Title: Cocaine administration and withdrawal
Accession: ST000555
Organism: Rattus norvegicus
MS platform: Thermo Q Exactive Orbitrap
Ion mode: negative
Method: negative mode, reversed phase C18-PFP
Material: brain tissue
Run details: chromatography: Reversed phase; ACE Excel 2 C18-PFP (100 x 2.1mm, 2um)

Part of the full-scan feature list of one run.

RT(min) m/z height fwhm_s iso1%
5.50 369.6 6.1e3 4 -
5.51 861.2 3.1e4 7 -
5.51 656.9 2.4e4 4 -
5.51 505.5 2.0e4 2 -
5.51 944.5 1.7e4 4 -
5.51 533.4 1.6e4 2 -
5.51 656.4 8.4e3 6 -
5.51 976.1 8.2e3 3 -
5.51 646.7 3.8e4 19 -
5.51 886.8 2.9e4 3 -
5.51 534.1 2.3e4 2 -
5.51 950.7 2.2e4 1 -
5.51 904.3 2.2e4 4 -
5.51 714.8 1.9e4 1 -
5.51 690.8 1.7e4 3 -
5.51 555.3 1.6e4 3 -
5.51 538.5 1.5e4 2 -
5.51 576.5 1.4e4 3 -
5.51 845.6 1.1e4 4 -
5.51 806.0 9.8e3 4 -
5.51 515.9 9.3e3 3 -
5.51 768.6 8.8e3 3 -
5.51 747.8 7.3e3 2 -
5.51 138.0 6.5e3 2 -
5.51 817.0 6.1e3 4 -
5.52 900.5 3.0e4 3 -
5.52 540.3 2.5e4 1 -
5.52 952.7 2.3e4 4 -
5.52 518.5 2.1e4 5 -
5.52 903.1 1.8e4 9 -
5.52 930.3 1.8e4 7 -
5.52 508.4 1.8e4 4 -
5.52 972.7 1.1e4 3 -
5.52 703.5 1.1e4 2 -
5.52 535.7 1.1e4 4 -
5.52 823.5 1.1e4 2 -
5.52 770.8 9.1e3 3 -
5.52 720.6 8.9e3 2 -
5.52 867.5 8.1e3 3 -
5.52 588.8 7.6e3 2 -
5.52 525.4 7.4e3 5 -
5.52 732.7 7.0e3 3 -
5.52 457.5 6.8e3 3 -
5.52 757.8 6.5e3 4 -
5.52 411.4 6.3e3 3 -
5.53 659.0 4.1e4 4 -
5.53 340.4 1.5e4 3 -
5.53 808.5 1.4e4 4 -
5.53 924.4 1.4e4 4 -
5.53 380.4 1.4e4 3 -
5.53 367.3 1.3e4 4 -
5.53 880.5 1.2e4 2 -
5.53 409.5 1.2e4 2 -
5.53 745.5 1.2e4 4 -
5.53 954.9 1.2e4 6 -
5.53 185.1 1.1e4 6 -
5.53 608.5 1.1e4 2 -
5.53 961.5 9.4e3 3 -
5.53 435.3 9.0e3 4 -
5.53 587.5 8.7e3 5 -
5.53 221.2 7.1e3 4 -
5.53 744.5 6.1e3 4 -
5.53 871.5 3.3e4 2 80
5.53 939.1 2.9e4 4 -
5.53 915.5 2.4e4 5 84
5.53 892.4 1.9e4 4 -
5.53 688.7 1.8e4 5 -
5.53 942.3 1.5e4 5 -
5.53 992.9 1.4e4 2 -
5.53 866.2 1.2e4 2 -
5.53 237.3 1.1e4 2 -
5.53 582.3 9.8e3 3 -
5.53 437.2 9.3e3 5 -
5.53 830.3 7.4e3 6 -
5.53 709.8 6.1e3 2 -
5.54 862.3 3.8e4 6 -
5.54 372.3 2.4e4 2 -
5.54 937.5 1.9e4 5 -
5.54 911.1 1.5e4 4 -
5.54 113.0 1.5e4 3 -
5.54 373.3 1.4e4 4 -
5.54 326.4 1.4e4 2 -
5.54 913.2 1.3e4 3 -
5.54 402.3 1.2e4 2 -
5.54 819.3 1.2e4 3 -
5.54 532.9 1.2e4 2 -
5.54 524.4 1.2e4 3 -
5.55 887.4 3.7e4 6 -
5.55 760.6 3.4e4 30 56
5.55 382.1 2.9e4 2 -
5.55 874.5 2.9e4 3 -
5.55 870.6 1.8e4 2 -
5.55 921.4 1.7e4 2 76
5.55 448.5 1.4e4 2 -
5.55 774.6 1.0e4 5 -
5.55 980.1 1.0e4 5 -
5.55 908.0 1.0e4 5 -
5.55 700.5 7.3e3 3 -
5.55 848.6 7.2e3 4 -
5.55 984.6 6.7e3 5 -
5.55 741.7 5.7e3 3 -
5.55 938.7 3.0e4 3 -
5.55 859.8 2.6e4 4 -
5.55 854.7 1.5e4 3 -
5.55 940.2 1.4e4 4 -
5.55 792.5 9.7e3 2 -
5.55 826.0 9.0e3 4 -
5.55 962.3 8.4e3 4 -
5.56 682.7 2.9e4 4 -
5.56 599.4 2.5e4 4 -
5.56 605.9 2.5e4 2 -
5.56 557.7 1.4e4 4 -
5.56 906.6 1.1e4 7 -
5.56 926.7 8.4e3 2 -
5.56 689.6 7.6e3 4 -
5.56 990.4 7.2e3 2 -
5.56 544.0 5.7e3 2 -
5.57 394.5 2.8e4 3 -
5.57 904.2 2.8e4 10 -
5.57 658.2 2.5e4 6 -
5.57 608.9 1.5e4 3 -
5.57 931.3 1.5e4 4 -
5.57 675.9 1.3e4 5 -
5.57 691.6 8.2e3 3 -
5.57 633.9 3.8e4 4 -
5.57 958.6 3.6e4 2 -
5.57 933.5 3.5e4 2 56
5.57 683.9 3.1e4 2 -
5.57 409.5 2.7e4 2 -
5.57 812.6 2.1e4 2 -
5.57 998.2 1.9e4 3 52
5.57 852.5 1.8e4 5 -
5.57 666.4 1.7e4 2 -
5.57 711.7 1.6e4 2 -
5.57 595.3 1.5e4 4 -
5.57 919.3 1.5e4 2 -
5.57 722.6 1.5e4 3 47
5.57 941.4 1.4e4 4 -
5.57 957.4 1.4e4 2 -
5.57 440.5 1.4e4 4 -
5.57 995.9 1.2e4 4 -
5.57 594.3 1.2e4 4 -
5.57 356.5 1.1e4 7 -
5.57 985.4 9.8e3 4 -
5.57 511.3 9.1e3 4 -
5.57 273.1 8.7e3 3 -
5.57 211.2 5.9e3 6 -
5.58 664.6 4.1e4 2 -
5.58 938.0 3.6e4 4 -
5.58 433.4 3.1e4 2 17
5.58 399.2 3.0e4 4 -
5.58 614.2 2.6e4 2 -
5.58 613.5 2.3e4 3 -
5.58 746.9 2.1e4 4 -
5.58 379.0 2.1e4 3 -
5.58 669.5 2.0e4 3 -
5.58 960.4 1.9e4 4 -
5.58 298.4 1.7e4 5 -
5.58 730.3 1.7e4 4 -
5.58 391.3 1.6e4 6 -
5.58 946.2 1.6e4 6 -
5.58 537.4 1.6e4 4 -
5.58 654.5 1.5e4 6 -
5.58 976.6 1.5e4 4 -
5.58 698.3 1.5e4 7 -
5.58 423.3 1.4e4 6 -
5.58 259.4 1.4e4 10 -
5.58 909.3 1.4e4 6 -
5.58 431.3 1.3e4 4 -
5.58 775.6 1.3e4 2 -
5.58 974.2 1.1e4 2 -
5.58 406.4 1.1e4 6 -
5.58 471.4 7.7e3 5 -
5.59 403.4 3.4e4 4 -
5.59 934.0 3.3e4 2 80
5.59 431.6 2.5e4 3 -
5.59 765.1 2.1e4 3 -
5.59 683.4 2.0e4 4 -
5.59 668.8 2.0e4 4 -
5.59 438.3 1.7e4 2 -
5.59 910.2 1.4e4 6 -
5.59 541.7 1.4e4 4 -
5.59 699.5 1.3e4 6 -
5.59 596.8 1.2e4 4 -
5.59 610.0 1.1e4 4 -
5.59 701.5 1.0e4 2 -
5.59 793.2 1.0e4 3 -
5.59 817.4 9.6e3 3 -
5.59 201.1 6.0e3 21 -
5.59 562.7 3.9e4 2 -
5.59 625.2 3.1e4 2 -
5.59 994.2 2.3e4 3 -
5.59 627.4 2.2e4 2 -
5.59 721.7 2.1e4 2 -
5.59 121.0 2.0e4 4 -
5.59 692.9 2.0e4 2 -
5.59 225.2 1.9e4 4 -
5.59 743.8 1.6e4 4 -
5.59 678.6 1.5e4 1 -
5.59 197.2 1.3e4 2 -
5.59 343.3 1.2e4 4 -
5.59 410.1 1.1e4 3 -
5.59 105.0 5.8e3 8 -
5.60 825.5 3.5e4 3 38
5.60 718.6 3.5e4 3 -
5.60 789.6 2.5e4 7 -
5.60 352.4 2.1e4 3 -
5.60 842.3 2.0e4 4 84
5.60 731.6 1.9e4 3 -
5.60 576.1 1.8e4 2 -
5.60 479.4 1.7e4 4 -
5.60 986.8 1.6e4 4 -
5.60 418.6 1.6e4 4 -
5.60 383.4 1.5e4 2 -
5.60 807.6 1.4e4 6 -
5.60 265.2 1.4e4 4 -
5.60 371.2 1.2e4 9 -
5.60 879.6 1.0e4 3 -
5.60 558.4 8.9e3 5 -
5.60 97.1 6.9e3 3 -
5.61 923.3 4.0e4 4 48
5.61 447.4 3.8e4 2 -
5.61 589.6 3.7e4 2 -
5.61 249.2 3.2e4 2 -
5.61 251.2 2.6e4 2 -
5.61 951.9 2.6e4 3 -
5.61 298.9 2.6e4 2 -
5.61 865.7 2.4e4 2 -
5.61 101.0 2.3e4 2 -
5.61 481.3 2.2e4 4 27
5.61 398.6 2.2e4 6 -
5.61 828.9 2.2e4 3 -
5.61 968.2 2.2e4 2 -
5.61 944.0 2.1e4 4 -
5.61 862.6 2.0e4 3 -
5.61 857.6 1.8e4 7 -
5.61 853.7 1.8e4 3 -
5.61 586.4 1.6e4 4 -
5.61 453.4 1.6e4 3 -
5.61 526.4 1.5e4 2 -
5.61 798.5 1.3e4 4 -
5.61 908.5 1.3e4 8 -
5.61 804.5 1.3e4 4 -
5.61 521.3 1.1e4 3 -
5.61 386.4 1.1e4 2 -
5.61 777.8 1.1e4 5 -
5.61 179.2 9.8e3 2 -
5.61 896.2 9.4e3 6 -
5.61 694.6 9.0e3 4 -
5.61 203.1 6.3e3 9 -
5.61 607.2 3.5e4 5 -
5.61 674.7 3.1e4 3 -
5.61 687.0 2.9e4 2 -
5.61 685.8 2.7e4 3 -
5.61 465.2 2.4e4 2 39
5.61 904.9 2.4e4 2 67
5.61 339.4 2.4e4 2 -
5.61 728.6 2.3e4 4 -
5.61 518.6 2.3e4 5 -
5.61 948.9 2.3e4 1 -
5.61 327.6 2.2e4 4 -
5.61 975.3 2.1e4 4 -
5.61 404.6 1.6e4 2 -
5.61 487.1 1.6e4 3 -
5.61 800.2 1.5e4 3 -
5.61 959.0 1.5e4 2 -
5.61 750.6 1.3e4 4 -
5.61 337.3 1.2e4 3 -
5.61 538.9 1.0e4 2 -
5.61 663.8 1.0e4 3 -
5.61 503.5 1.0e4 5 -
5.61 697.5 9.8e3 4 -
5.61 729.9 9.6e3 5 -
5.61 158.3 6.8e3 4 -
5.61 573.5 6.3e3 7 -
5.62 905.2 3.8e4 5 42
5.62 729.4 3.5e4 2 -
5.62 647.6 3.2e4 2 -
5.62 877.2 3.1e4 4 52
5.62 473.3 2.9e4 2 -
5.62 686.4 2.7e4 4 -
5.62 854.8 2.6e4 2 -
5.62 859.8 2.6e4 3 -
5.62 920.5 2.5e4 4 -
5.62 671.4 2.4e4 7 -
5.62 989.1 2.3e4 2 -
5.62 278.4 2.3e4 7 -
5.62 452.4 2.1e4 3 -
5.62 231.3 2.1e4 2 -
5.62 606.7 2.0e4 5 -
5.62 464.2 1.9e4 2 -
5.62 498.5 1.7e4 4 -
5.62 429.2 1.7e4 3 -
5.62 633.6 1.7e4 3 -
5.62 690.7 1.6e4 8 -
5.62 519.5 1.6e4 6 -
5.62 934.8 1.5e4 3 -
5.62 699.0 1.5e4 3 -
5.62 848.7 1.4e4 1 -
5.62 552.3 1.3e4 2 -
5.62 169.2 1.3e4 4 -
5.62 714.0 9.4e3 3 -
5.62 964.0 8.3e3 3 -
5.62 235.1 5.7e3 2 -
5.63 305.3 2.2e4 5 -
5.63 896.7 2.0e4 6 -
5.63 774.7 1.9e4 3 -
5.63 930.7 1.7e4 4 -
5.63 684.1 1.6e4 5 -
5.63 742.6 1.5e4 7 -
5.63 563.4 1.4e4 7 -
5.63 847.6 1.2e4 4 -
5.63 820.6 1.2e4 3 -
5.63 583.1 1.1e4 7 -
5.63 579.6 9.7e3 7 -
5.63 401.2 8.9e3 5 -
5.63 714.6 3.4e4 7 -
5.63 672.6 3.3e4 19 -
5.63 958.4 2.6e4 5 -
5.63 657.5 1.6e4 2 -
5.63 913.3 1.6e4 1 -
5.63 978.8 1.3e4 6 -
5.63 987.3 1.0e4 6 83
5.63 894.8 5.8e3 5 -
5.64 945.4 2.7e4 4 -
5.64 791.9 1.5e4 2 -
5.64 912.5 1.3e4 3 -
5.64 928.4 1.2e4 7 -
5.64 948.4 1.1e4 2 -
5.64 498.8 1.0e4 3 -
5.64 973.4 9.7e3 6 -
5.64 628.3 9.1e3 5 -
5.64 955.4 8.9e3 6 -
5.64 461.5 6.5e3 7 -
5.64 220.2 6.2e3 7 -
5.65 661.7 1.8e4 9 -
5.65 944.4 1.8e4 3 -
5.65 989.9 1.3e4 3 -
5.65 852.7 1.1e4 3 -
5.65 898.1 1.1e4 5 -
5.65 937.4 9.6e3 2 -
5.65 712.5 7.9e3 10 -
5.65 508.6 7.6e3 5 -
5.65 700.6 7.3e3 6 -
5.65 441.4 7.1e3 8 -
5.65 421.5 6.7e3 2 -
5.65 383.2 5.9e3 5 -
5.66 282.4 2.8e4 6 -
5.66 849.5 1.6e4 4 -
5.66 899.3 1.5e4 6 -
5.66 373.3 1.2e4 2 -
5.66 746.6 1.1e4 6 -
5.66 670.2 7.4e3 4 -
5.66 264.4 7.1e3 3 -
5.66 858.6 6.1e3 4 -
5.66 219.2 3.8e4 3 -
5.66 295.3 3.8e4 4 -
5.66 257.3 3.2e4 2 -
5.66 902.3 3.1e4 4 82
5.66 583.9 2.9e4 3 28
5.66 682.9 2.5e4 3 -
5.66 915.2 2.1e4 6 -
5.66 681.8 2.0e4 2 -
5.66 543.7 1.9e4 2 -
5.66 943.8 1.6e4 3 -
5.66 667.5 1.5e4 4 46
5.66 348.4 1.3e4 3 -
5.66 951.3 1.1e4 2 95
5.66 258.3 1.1e4 2 -
5.66 813.1 6.7e3 3 -
5.66 733.5 6.6e3 3 -
5.66 830.4 6.2e3 7 -
5.66 869.8 6.1e3 4 -
5.67 833.7 3.9e4 16 -
5.67 916.2 2.3e4 6 -
5.67 289.3 1.5e4 2 -
5.67 423.4 1.1e4 8 -
5.67 909.0 1.0e4 6 -
5.67 267.3 9.1e3 8 -
5.67 637.2 8.8e3 6 -
5.67 455.4 7.9e3 3 -
5.67 793.7 7.5e3 7 -
5.67 691.7 7.4e3 11 -
5.67 933.1 7.0e3 6 -
5.67 349.4 6.8e3 3 -
5.67 639.4 6.2e3 3 -
5.67 598.4 5.7e3 7 -
5.68 538.3 1.9e4 2 37
5.68 819.4 1.7e4 6 -
5.68 956.3 1.2e4 5 -
5.68 805.6 1.1e4 5 -
5.68 953.2 1.0e4 3 -
5.68 324.3 8.6e3 5 -
5.68 510.6 8.4e3 6 -
5.68 929.1 7.9e3 2 -
5.68 826.0 6.3e3 5 -
5.68 748.5 6.2e3 3 -
5.68 471.4 5.9e3 3 -
5.68 575.9 2.1e4 2 -
5.68 637.8 1.6e4 3 -
